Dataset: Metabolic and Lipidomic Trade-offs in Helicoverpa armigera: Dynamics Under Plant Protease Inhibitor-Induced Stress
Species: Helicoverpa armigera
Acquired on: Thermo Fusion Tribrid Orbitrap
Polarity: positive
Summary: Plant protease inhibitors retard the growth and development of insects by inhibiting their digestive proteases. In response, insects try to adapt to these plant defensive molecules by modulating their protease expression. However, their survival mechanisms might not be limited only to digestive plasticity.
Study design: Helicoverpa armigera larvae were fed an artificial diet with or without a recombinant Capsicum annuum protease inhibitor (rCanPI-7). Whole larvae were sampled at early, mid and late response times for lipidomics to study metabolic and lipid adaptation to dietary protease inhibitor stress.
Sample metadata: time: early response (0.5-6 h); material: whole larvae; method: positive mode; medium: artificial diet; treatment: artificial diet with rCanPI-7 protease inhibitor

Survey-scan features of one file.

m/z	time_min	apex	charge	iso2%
781.557	8.48	1.2e5	-	-
787.605	8.48	1.2e5	-	-
794.532	8.48	1.2e5	1	-
989.920	8.48	1.2e5	-	-
635.426	8.48	1.2e5	-	-
520.340	8.48	1.1e5	-	-
678.567	8.48	1.1e5	1	-
619.431	8.48	1.0e5	-	-
631.494	8.48	1.0e5	-	-
577.445	8.48	1.0e5	-	-
788.545	8.48	9.9e4	-	-
660.426	8.48	8.8e4	-	-
333.167	8.48	8.6e4	-	-
563.428	8.48	8.6e4	-	-
488.872	8.48	8.5e4	-	-
633.471	8.48	8.5e4	-	-
808.583	8.48	8.2e4	-	-
689.496	8.48	8.1e4	-	-
683.523	8.48	8.1e4	-	-
313.237	8.48	7.9e4	-	-
566.419	8.48	7.7e4	-	-
365.106	8.48	7.2e4	-	-
544.437	8.48	7.0e4	-	-
643.455	8.48	6.8e4	-	-
587.428	8.48	6.6e4	-	-
976.744	8.48	5.8e4	-	-
275.201	8.48	5.7e4	-	-
975.733	8.48	5.6e4	-	-
498.358	8.48	5.4e4	-	-
636.520	8.48	5.3e4	-	-
691.512	8.48	5.2e4	-	-
424.897	8.48	5.2e4	-	-
410.856	8.48	5.1e4	-	-
722.594	8.48	4.7e4	-	-
971.496	8.48	4.4e4	-	-
607.493	8.48	4.3e4	-	-
327.253	8.48	4.3e4	-	-
932.625	8.51	1.2e6	1	-
506.454	8.51	8.5e5	1	-
822.563	8.51	8.4e5	1	12
820.607	8.51	8.4e5	1	14
703.525	8.51	6.9e5	1	-
758.578	8.51	6.6e5	1	30
816.576	8.51	6.0e5	1	-
790.560	8.51	5.1e5	1	-
663.532	8.51	4.4e5	-	-
937.581	8.51	3.8e5	1	-
682.546	8.51	3.3e5	1	-
838.558	8.51	1.9e5	1	-
758.535	8.51	1.9e5	1	-
719.508	8.51	1.5e5	-	-
714.552	8.51	1.4e5	-	-
315.253	8.51	1.2e5	-	-
384.384	8.51	1.2e5	-	-
874.786	8.51	1.1e5	1	-
991.467	8.51	1.1e5	1	-
628.515	8.51	1.1e5	1	-
834.587	8.51	8.3e4	-	-
571.435	8.51	7.7e4	-	-
603.461	8.51	6.9e4	-	-
872.772	8.51	6.8e4	-	-
633.485	8.51	5.9e4	-	-
531.441	8.51	5.7e4	-	-
467.280	8.51	5.1e4	-	-
625.524	8.51	4.5e4	-	-
916.602	8.51	4.3e4	-	-
922.446	8.51	4.2e4	-	-
633.510	8.54	3.4e5	1	-
664.516	8.54	2.7e5	1	-
651.520	8.54	1.4e5	-	-
649.661	8.54	8.0e4	-	-
334.303	8.54	7.0e4	-	-
487.652	8.54	6.2e4	-	-
481.327	8.54	5.7e4	-	-
676.512	8.54	5.3e4	-	-
778.560	8.54	4.5e4	-	-
669.471	8.57	2.2e5	1	-
586.541	8.57	1.2e5	1	-
697.659	8.60	8.2e5	1	14
321.315	8.60	2.5e5	1	-
322.311	8.60	1.0e5	-	-
934.686	8.60	9.6e4	-	-
1007.584	8.60	8.5e4	1	-
376.298	8.60	5.8e4	-	-
422.295	8.60	5.6e4	-	-
955.571	8.63	9.0e5	1	20
429.373	8.63	3.1e5	-	-
730.503	8.63	2.2e5	1	-
961.652	8.63	2.0e5	1	-
766.709	8.63	1.6e5	1	-
962.674	8.63	1.4e5	1	-
898.546	8.63	1.3e5	1	-
928.541	8.63	1.2e5	-	-
585.593	8.63	7.2e4	-	-
688.521	8.63	6.1e4	-	-
949.513	8.63	6.0e4	-	-
233.659	8.63	5.8e4	-	-
508.458	8.63	5.5e4	-	-
427.252	8.63	5.3e4	-	-
405.372	8.63	5.0e4	-	-
